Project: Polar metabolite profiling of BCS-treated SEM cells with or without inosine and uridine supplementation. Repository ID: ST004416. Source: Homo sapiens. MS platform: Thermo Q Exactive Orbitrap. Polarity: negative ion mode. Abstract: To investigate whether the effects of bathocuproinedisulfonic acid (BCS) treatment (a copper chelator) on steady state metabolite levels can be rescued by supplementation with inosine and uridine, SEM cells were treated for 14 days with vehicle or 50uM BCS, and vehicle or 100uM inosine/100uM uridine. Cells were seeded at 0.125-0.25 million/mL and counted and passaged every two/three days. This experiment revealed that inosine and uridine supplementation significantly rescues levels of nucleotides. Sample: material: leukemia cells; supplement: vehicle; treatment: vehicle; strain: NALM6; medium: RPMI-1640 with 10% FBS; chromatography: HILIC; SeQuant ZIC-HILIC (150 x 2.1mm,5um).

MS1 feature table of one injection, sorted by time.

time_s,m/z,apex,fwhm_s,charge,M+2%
744,175.018,5.7e4,15,-,-
745,515.089,1.6e5,23,-,-
745,452.076,6.7e4,29,-,-
745,541.085,6.3e4,25,-,-
745,235.027,5.4e4,11,-,-
745,221.083,5.0e4,14,-,-
745,124.005,4.9e4,19,-,-
745,96.985,4.9e4,24,-,-
745,213.079,4.8e4,41,-,-
745,528.959,3.8e4,12,-,-
746,353.036,1.1e5,21,-,-
746,356.026,1.1e5,12,-,-
746,387.057,1.1e5,23,-,-
746,411.048,9.5e4,20,-,-
746,146.995,7.4e4,13,-,-
746,124.018,6.3e4,33,-,-
746,405.068,5.6e4,75,-,-
746,641.924,4.6e4,8,-,-
746,315.036,3.9e4,10,-,-
747,543.951,9.8e5,24,-,-
747,361.041,6.5e5,14,-,-
747,87.009,6.0e5,8,-,-
747,545.950,1.5e5,21,-,-
747,476.072,5.1e4,10,-,-
747,463.986,4.6e4,18,-,-
747,389.985,3.7e4,14,-,-
747,267.036,3.6e4,12,-,-
747,123.030,3.3e4,11,-,-
748,521.983,1.5e6,21,1,5
748,349.041,1.0e6,20,1,-
748,271.473,3.5e5,23,2,-
748,238.979,8.6e4,45,-,-
748,449.038,7.3e4,30,-,-
748,215.020,4.4e4,6,-,-
748,272.992,4.4e4,7,-,-
748,393.048,3.9e4,12,-,-
750,127.005,8.8e5,5,-,-
750,477.069,1.2e5,38,-,-
750,442.017,1.2e5,29,-,-
750,565.934,1.1e5,21,-,-
750,312.036,9.4e4,19,-,-
750,341.015,7.9e4,19,-,-
750,365.975,5.0e4,8,-,-
750,424.054,3.9e4,17,-,-
750,130.089,3.8e4,22,-,-
751,426.937,4.9e5,61,-,-
751,408.047,4.7e5,26,-,-
751,544.953,2.1e5,23,-,-
751,78.959,8.9e4,28,-,-
751,585.076,5.6e4,12,-,-
751,277.020,5.3e4,26,-,-
752,391.033,7.3e5,50,1,-
752,289.020,5.1e5,18,1,-
752,503.981,3.8e5,33,1,-
752,217.036,1.1e5,30,-,-
752,129.040,8.3e4,64,-,-
752,187.997,7.4e4,16,-,-
752,509.059,5.2e4,52,-,-
752,116.961,5.0e4,45,-,-
752,427.958,3.4e4,7,-,-
753,202.984,5.5e4,30,-,-
753,135.021,5.1e4,18,-,-
753,299.880,4.9e4,25,-,-
753,343.031,4.4e4,14,-,-
754,231.015,3.5e5,19,-,-
754,159.031,3.4e5,16,-,-
754,175.034,7.6e4,10,-,-
754,397.043,6.2e4,38,-,-
754,345.058,5.1e4,13,-,-
754,229.987,4.9e4,22,-,-
754,215.014,4.9e4,60,-,-
756,187.026,1.9e5,24,-,-
756,335.026,1.1e5,25,-,-
756,490.874,7.8e4,35,-,-
756,493.064,6.9e4,33,-,-
756,244.994,5.9e4,22,-,-
756,557.081,5.4e4,18,-,-
756,178.016,5.1e4,29,-,-
756,240.054,4.7e4,13,-,-
756,313.998,3.9e4,6,-,-
756,261.966,3.9e4,10,-,-
757,169.015,3.2e5,22,-,-
757,185.970,1.6e5,44,-,-
757,208.977,1.1e5,17,-,-
757,453.066,8.7e4,14,-,-
757,199.026,5.8e4,84,-,-
758,210.987,7.8e4,16,-,-
758,198.018,5.0e4,13,-,-
758,439.073,3.8e4,17,-,-
759,245.030,4.8e5,18,1,-
759,167.000,1.2e5,18,-,-
759,369.008,1.1e5,17,-,-
759,378.036,1.1e5,11,-,-
759,226.030,8.4e4,10,-,-
759,428.933,7.2e4,60,-,-
759,466.974,6.9e4,14,-,-
759,175.018,5.7e4,24,-,-
759,221.155,5.3e4,14,-,-
759,361.023,4.7e4,8,-,-
759,243.015,4.7e4,35,-,-
759,184.962,4.7e4,32,-,-
759,316.031,4.3e4,16,-,-
759,154.965,3.6e4,16,-,-
759,151.041,3.6e4,23,-,-
759,297.047,3.0e4,6,-,-
760,157.015,3.0e5,25,-,-
760,139.005,1.4e5,24,-,-
760,398.018,3.9e4,20,-,-
760,151.005,3.0e4,12,-,-
762,303.036,4.3e5,19,1,-
762,112.990,3.6e5,120,-,-
762,379.033,3.3e5,14,-,-
762,219.015,2.0e5,22,-,-
762,285.025,2.0e5,19,-,-
762,140.984,1.7e5,13,-,-
762,144.003,6.8e4,24,-,-
762,265.057,5.3e4,26,-,-
762,171.031,5.3e4,49,-,-
762,255.015,5.0e4,32,-,-
762,191.012,4.7e4,53,-,-
762,450.999,4.2e4,13,-,-
762,586.993,4.0e4,8,-,-
762,146.026,3.9e4,17,-,-
762,86.758,3.9e4,8,-,-
762,143.036,3.8e4,12,-,-
763,231.051,1.5e5,18,-,-
763,138.970,1.2e5,20,-,-
763,567.066,5.1e4,19,-,-
763,505.065,3.7e4,8,-,-
764,124.989,4.3e5,17,-,-
764,185.010,1.6e5,22,-,-
764,249.025,7.0e4,28,-,-
764,241.036,5.7e4,44,-,-
764,226.182,4.1e4,14,-,-
764,127.042,4.1e4,14,-,-
765,229.959,1.3e6,38,1,9
765,143.000,1.1e6,23,-,-
765,80.965,9.6e5,17,-,-
765,87.009,5.4e5,13,-,-
765,396.970,1.6e5,16,-,-
765,205.000,1.3e5,38,-,-
765,347.043,1.2e5,14,-,-
765,301.020,1.0e5,28,-,-
765,175.033,6.5e4,23,-,-
765,235.010,5.9e4,24,-,-
765,246.953,4.0e4,19,-,-
765,375.057,3.2e4,10,-,-
766,143.977,1.0e6,18,1,7
766,73.029,1.4e5,13,-,-
766,213.005,4.9e4,11,-,-
766,327.857,4.7e4,20,-,-
766,523.075,4.0e4,12,-,-
766,169.989,3.6e4,24,-,-
766,242.962,3.4e4,8,-,-
768,591.084,9.1e4,23,-,-
768,188.940,5.3e4,23,-,-
768,288.950,5.0e4,39,-,-
768,132.032,4.8e4,23,-,-
768,377.036,3.0e4,10,-,-
769,340.204,6.4e4,41,-,-
769,214.000,3.3e4,18,-,-
769,98.743,2.5e4,8,-,-
770,307.031,3.6e5,19,1,-
770,113.979,1.4e5,17,-,-
770,394.938,7.3e4,32,-,-
770,175.018,6.4e4,41,-,-
770,329.855,4.8e4,14,-,-
770,100.004,4.7e4,13,-,-
771,124.005,5.3e4,13,-,-
771,424.054,4.4e4,6,-,-
771,235.171,4.1e4,10,-,-
771,156.003,3.1e4,7,-,-
772,146.019,8.4e4,31,-,-
772,152.982,3.8e4,13,-,-
772,241.218,3.4e4,14,-,-
774,80.965,8.3e5,6,-,-
774,127.000,4.2e4,8,-,-
774,127.010,4.0e4,7,-,-
774,160.026,3.8e4,12,-,-
775,99.009,7.4e5,35,-,-
775,117.021,6.0e5,165,-,-
775,87.009,5.1e5,10,-,-
775,368.055,7.5e4,61,-,-
775,180.977,5.2e4,12,-,-
775,403.052,4.4e4,25,-,-
775,185.083,4.1e4,16,-,-
776,370.955,2.2e5,20,-,-
776,365.037,2.0e5,23,-,-
776,72.993,1.5e5,21,-,-
776,389.017,9.8e4,14,-,-
776,142.016,7.3e4,63,-,-
776,125.997,5.3e4,7,-,-
776,388.017,4.8e4,7,-,-
776,120.974,4.7e4,20,-,-
776,186.989,4.5e4,19,-,-
776,448.932,4.5e4,19,-,-
776,361.023,4.1e4,10,-,-
776,173.047,4.0e4,14,-,-
776,298.914,3.5e4,18,-,-
777,373.022,1.4e5,17,-,-
777,131.000,5.9e4,35,-,-
777,291.981,5.4e4,17,-,-
777,173.959,4.3e4,18,-,-
777,116.930,4.0e4,12,-,-
777,136.966,3.6e4,12,-,-
777,194.928,3.4e4,23,-,-
777,235.046,3.2e4,7,-,-
778,161.010,4.8e5,57,1,-
778,367.052,4.7e5,81,-,-
778,292.978,2.1e5,18,-,-
778,210.993,1.0e5,21,-,-
778,369.959,6.5e4,24,-,-
778,197.997,4.9e4,11,-,-
778,180.031,3.8e4,20,-,-
780,584.977,6.7e4,35,-,-
780,175.020,4.6e4,16,-,-
780,100.012,4.2e4,24,-,-
780,138.003,3.8e4,14,-,-
780,336.899,3.5e4,8,-,-
781,353.036,3.8e4,9,-,-
782,319.031,3.9e5,27,1,-
782,225.008,8.3e4,14,-,-
783,80.965,9.3e5,12,-,-
783,521.059,2.6e5,33,1,-
783,343.031,6.4e4,21,-,-
783,181.993,5.1e4,77,-,-
783,259.977,4.6e4,62,-,-
783,187.062,3.6e4,21,-,-
784,364.026,2.2e5,18,-,-
784,172.063,2.1e5,13,-,-
784,394.987,7.3e4,13,-,-
784,520.076,6.4e4,9,-,-
784,215.020,6.0e4,59,-,-
784,112.042,4.6e4,190,-,-
784,119.036,4.0e4,15,-,-
784,221.155,3.8e4,8,-,-
785,146.047,2.3e5,14,-,-
785,440.011,2.2e5,17,1,-
785,284.041,2.0e5,14,-,-
785,358.018,1.0e5,14,-,-
785,707.081,8.7e4,9,-,-
785,342.033,7.0e4,15,-,-
785,567.066,5.7e4,26,-,-
785,790.942,5.6e4,18,-,-
785,80.017,5.1e4,11,-,-
785,94.030,4.7e4,50,-,-
785,277.020,4.4e4,18,-,-
785,251.470,3.8e4,19,-,-
785,429.058,3.4e4,11,-,-
787,216.052,7.9e5,13,1,-
787,418.030,7.3e5,12,1,-
787,663.116,4.7e5,9,1,-
787,424.036,2.8e5,13,1,-
787,502.013,2.5e5,12,1,-
787,641.134,2.1e5,9,1,-
787,685.099,1.7e5,12,-,-
787,128.529,1.4e5,14,-,-
787,196.062,1.3e5,11,-,-
787,505.064,9.7e4,12,-,-
787,137.534,7.4e4,9,-,-
787,783.067,6.8e4,9,-,-
787,520.062,6.2e4,41,-,-
787,501.017,5.4e4,11,-,-
787,380.029,5.0e4,8,-,-
787,557.081,4.9e4,7,-,-
787,487.072,4.3e4,19,-,-
787,364.014,4.1e4,18,-,-
787,437.057,4.0e4,31,-,-
787,375.057,3.9e4,24,-,-
788,342.044,1.0e6,15,1,-
788,159.529,7.5e5,12,2,-
788,373.041,2.4e5,19,1,-
788,423.040,7.9e4,14,-,-
788,523.075,7.2e4,12,-,-
788,386.008,6.7e4,21,-,-
788,172.933,5.3e4,7,-,-
788,288.975,4.6e4,17,-,-
788,243.051,3.9e4,13,-,-
788,235.046,3.6e4,19,-,-
789,277.943,2.7e5,26,-,-
789,345.058,1.7e5,15,-,-
789,209.010,1.7e5,15,-,-
789,716.037,9.8e4,12,-,-
789,461.992,8.7e4,19,-,-
789,537.053,7.4e4,24,-,-
789,328.048,6.6e4,13,-,-
789,111.030,5.0e4,25,-,-
789,436.081,4.8e4,51,-,-
789,380.000,4.5e4,15,-,-
789,143.036,4.3e4,19,-,-
789,189.042,4.3e4,38,-,-
789,171.031,4.3e4,22,-,-
789,247.010,3.9e4,17,-,-
789,237.004,3.7e4,30,-,-
789,595.993,3.7e4,9,-,-
789,215.986,3.0e4,20,-,-
789,154.019,2.8e4,8,-,-
790,96.960,8.1e5,114,-,-
790,419.047,5.2e5,18,1,-
790,257.031,2.3e5,21,-,-
790,479.068,1.4e5,37,-,-
790,179.000,1.0e5,17,-,-
790,239.020,7.2e4,20,-,-
790,263.475,6.2e4,26,-,-
790,467.068,5.9e4,26,-,-
790,197.997,4.5e4,14,-,-
790,309.915,3.9e4,13,-,-
790,395.047,3.8e4,12,-,-
790,169.027,3.8e4,23,-,-
790,126.906,3.2e4,8,-,-
791,151.982,9.0e4,29,-,-
791,335.062,7.0e4,20,-,-
791,715.944,5.4e4,24,-,-
791,371.975,5.1e4,80,-,-
791,403.052,4.8e4,44,-,-
791,164.985,3.6e4,7,-,-
791,200.010,3.2e4,8,-,-
793,321.047,1.7e5,30,-,-
793,635.093,7.2e4,20,-,-
793,329.846,6.9e4,27,-,-
793,290.968,4.7e4,31,-,-
793,124.005,4.1e4,83,-,-
794,382.965,1.1e5,300,-,-
794,318.047,4.0e4,18,-,-
794,169.989,3.9e4,23,-,-
794,138.003,3.1e4,13,-,-
794,151.041,3.0e4,8,-,-
795,187.959,1.6e5,20,-,-
795,570.998,8.9e4,48,-,-
795,189.956,5.9e4,20,-,-
795,394.944,5.0e4,7,-,-
795,398.017,4.3e4,23,-,-
795,467.049,3.9e4,12,-,-
796,231.948,1.2e6,23,-,-
796,233.945,4.1e5,20,-,-
796,435.078,2.6e5,37,-,-
796,331.844,8.5e4,23,-,-
796,533.078,7.6e4,21,-,-
796,241.218,3.7e4,28,-,-
797,275.041,8.9e5,22,-,-
797,154.063,7.7e4,77,-,-
797,181.015,6.8e4,32,-,-
797,131.000,4.5e4,40,-,-
799,516.966,4.9e4,19,-,-
799,305.015,3.0e4,11,-,-
799,163.053,2.7e4,12,-,-
800,80.965,8.6e5,12,-,-
800,227.020,2.5e5,19,1,-
800,197.010,1.8e5,20,-,-
800,232.952,1.0e5,17,-,-
800,398.957,5.0e4,60,-,-
800,206.031,3.6e4,94,-,-
800,234.948,3.3e4,7,-,-
800,308.026,3.2e4,13,-,-
801,99.009,5.9e5,141,-,-
801,276.044,1.0e5,23,-,-
802,431.047,9.8e4,36,-,-
802,130.016,3.6e4,127,-,-
802,175.087,3.1e4,26,-,-
803,291.072,7.0e4,18,-,-
803,126.987,4.9e4,19,-,-
805,153.114,1.2e5,23,-,-
805,359.026,1.1e5,17,-,-
805,145.100,4.0e4,19,-,-
805,120.974,4.0e4,12,-,-
805,174.964,3.8e4,16,-,-
805,207.031,2.7e4,14,-,-
806,80.965,8.3e5,10,-,-
806,433.062,8.3e4,86,-,-
806,273.061,6.9e4,22,-,-
806,197.997,3.8e4,61,-,-
807,332.034,6.6e4,61,-,-
807,221.082,4.0e4,10,-,-
808,377.036,6.0e4,20,-,-
808,170.995,4.6e4,50,-,-
808,365.994,2.7e4,13,-,-
809,351.057,5.3e4,35,-,-
809,259.921,3.5e4,38,-,-
809,121.001,2.7e4,12,-,-
811,287.041,8.7e4,18,-,-
811,393.031,7.6e4,16,-,-
811,385.042,7.1e4,40,-,-
811,143.036,3.3e4,58,-,-
811,183.031,3.3e4,25,-,-
812,80.965,8.5e5,7,-,-
812,331.031,4.5e5,81,-,-
812,394.938,6.8e4,36,-,-
812,111.030,3.3e4,17,-,-
812,198.987,3.2e4,26,-,-
812,209.977,3.0e4,18,-,-
813,313.004,4.9e5,265,-,-
813,312.008,1.3e5,165,-,-
813,175.018,7.9e4,59,-,-
813,311.005,3.9e4,28,-,-
813,269.030,3.7e4,13,-,-
813,108.005,3.0e4,16,-,-
813,200.010,2.4e4,16,-,-
814,175.032,7.4e4,74,-,-
814,395.046,4.5e4,23,-,-
814,445.062,4.4e4,19,-,-
